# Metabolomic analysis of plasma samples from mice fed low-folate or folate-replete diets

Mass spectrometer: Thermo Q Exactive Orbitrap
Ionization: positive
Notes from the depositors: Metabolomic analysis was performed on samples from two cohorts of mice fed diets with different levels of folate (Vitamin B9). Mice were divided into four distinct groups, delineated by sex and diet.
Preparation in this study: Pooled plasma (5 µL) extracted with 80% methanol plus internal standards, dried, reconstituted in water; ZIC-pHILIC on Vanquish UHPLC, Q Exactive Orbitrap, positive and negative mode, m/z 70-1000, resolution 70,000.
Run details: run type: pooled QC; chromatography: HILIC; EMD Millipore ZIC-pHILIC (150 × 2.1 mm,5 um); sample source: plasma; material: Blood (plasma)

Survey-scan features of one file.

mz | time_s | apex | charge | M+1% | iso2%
208.118 | 416 | 4.6e4 | - | - | -
201.087 | 417 | 1.2e5 | - | - | -
154.086 | 417 | 1.2e5 | - | - | -
217.068 | 417 | 7.5e4 | - | - | -
277.095 | 417 | 6.1e4 | - | - | -
127.075 | 417 | 5.8e4 | - | - | -
186.149 | 417 | 5.4e4 | - | - | -
186.113 | 417 | 5.4e4 | - | - | -
390.964 | 417 | 5.3e4 | - | - | -
101.096 | 417 | 4.0e4 | - | - | -
927.128 | 418 | 1.3e5 | - | - | -
434.038 | 418 | 1.2e5 | - | - | -
236.081 | 418 | 7.8e4 | - | - | -
115.123 | 418 | 4.6e4 | - | - | -
135.107 | 419 | 1.3e5 | - | - | -
137.096 | 419 | 1.2e5 | - | - | -
74.024 | 419 | 1.1e5 | - | - | -
203.053 | 419 | 7.1e4 | - | - | -
188.092 | 419 | 5.9e4 | - | - | -
129.091 | 419 | 4.5e4 | - | - | -
111.055 | 421 | 2.6e5 | - | - | -
231.134 | 422 | 8.1e4 | - | - | -
175.148 | 422 | 7.9e4 | - | - | -
117.066 | 422 | 6.7e4 | - | - | -
168.113 | 422 | 5.9e4 | - | - | -
238.180 | 422 | 4.7e4 | - | - | -
195.138 | 422 | 4.6e4 | - | - | -
84.081 | 423 | 1.7e5 | - | - | -
284.134 | 423 | 1.2e5 | - | - | -
618.181 | 423 | 7.3e4 | - | - | -
283.032 | 423 | 7.2e4 | - | - | -
318.938 | 423 | 5.7e4 | - | - | -
152.082 | 423 | 4.8e4 | - | - | -
71.085 | 423 | 4.3e4 | - | - | -
257.074 | 424 | 1.2e5 | - | - | -
198.124 | 424 | 8.0e4 | - | - | -
139.112 | 424 | 6.8e4 | - | - | -
324.845 | 424 | 6.2e4 | - | - | -
295.129 | 425 | 2.8e5 | 1 | 17 | -
129.102 | 425 | 1.6e5 | - | - | -
217.155 | 425 | 1.3e5 | - | - | -
396.168 | 425 | 7.4e4 | - | - | -
135.081 | 425 | 4.1e4 | - | - | -
195.088 | 427 | 1.0e5 | - | - | -
167.034 | 427 | 7.3e4 | - | - | -
421.322 | 427 | 7.0e4 | - | - | -
137.071 | 427 | 6.8e4 | - | - | -
124.076 | 427 | 6.3e4 | - | - | -
257.165 | 427 | 5.6e4 | - | - | -
153.066 | 427 | 5.0e4 | - | - | -
397.915 | 427 | 4.2e4 | - | - | -
178.107 | 428 | 2.7e5 | - | - | -
159.113 | 428 | 1.3e5 | - | - | -
244.118 | 428 | 1.0e5 | - | - | -
184.108 | 428 | 7.7e4 | - | - | -
125.096 | 428 | 6.1e4 | - | - | -
171.099 | 428 | 5.0e4 | - | - | -
153.102 | 428 | 4.8e4 | - | - | -
135.096 | 429 | 1.4e5 | - | - | -
118.090 | 429 | 1.1e5 | - | - | -
416.027 | 429 | 1.1e5 | - | - | -
873.629 | 429 | 7.6e4 | - | - | -
96.081 | 429 | 7.2e4 | - | - | -
123.080 | 429 | 6.9e4 | - | - | -
275.164 | 429 | 6.7e4 | - | - | -
192.138 | 429 | 6.4e4 | - | - | -
112.076 | 429 | 5.2e4 | - | - | -
79.021 | 429 | 5.1e4 | - | - | -
500.296 | 430 | 2.1e5 | - | - | -
173.137 | 430 | 1.2e5 | - | - | -
356.218 | 430 | 1.2e5 | - | - | -
109.076 | 430 | 1.1e5 | - | - | -
209.069 | 430 | 9.8e4 | - | - | -
212.164 | 430 | 8.1e4 | - | - | -
202.043 | 430 | 7.1e4 | - | - | -
166.117 | 430 | 5.8e4 | - | - | -
101.071 | 430 | 5.7e4 | - | - | -
113.060 | 430 | 5.2e4 | - | - | -
174.113 | 430 | 4.9e4 | - | - | -
617.179 | 431 | 2.6e5 | - | - | -
373.138 | 431 | 1.1e5 | - | - | -
100.039 | 431 | 1.0e5 | - | - | -
119.086 | 431 | 8.0e4 | - | - | -
280.162 | 431 | 7.9e4 | - | - | -
123.117 | 431 | 7.9e4 | - | - | -
262.091 | 431 | 7.8e4 | - | - | -
181.097 | 431 | 7.8e4 | - | - | -
301.150 | 431 | 7.6e4 | - | - | -
139.018 | 431 | 7.4e4 | - | - | -
452.321 | 431 | 6.7e4 | - | - | -
220.133 | 431 | 6.4e4 | - | - | -
252.997 | 431 | 6.2e4 | - | - | -
221.074 | 431 | 6.0e4 | - | - | -
162.050 | 433 | 2.5e5 | - | - | -
186.160 | 433 | 2.3e5 | - | - | -
187.108 | 433 | 1.3e5 | - | - | -
123.097 | 433 | 1.0e5 | - | - | -
171.090 | 433 | 9.0e4 | - | - | -
113.090 | 433 | 7.0e4 | - | - | -
97.065 | 433 | 6.1e4 | - | - | -
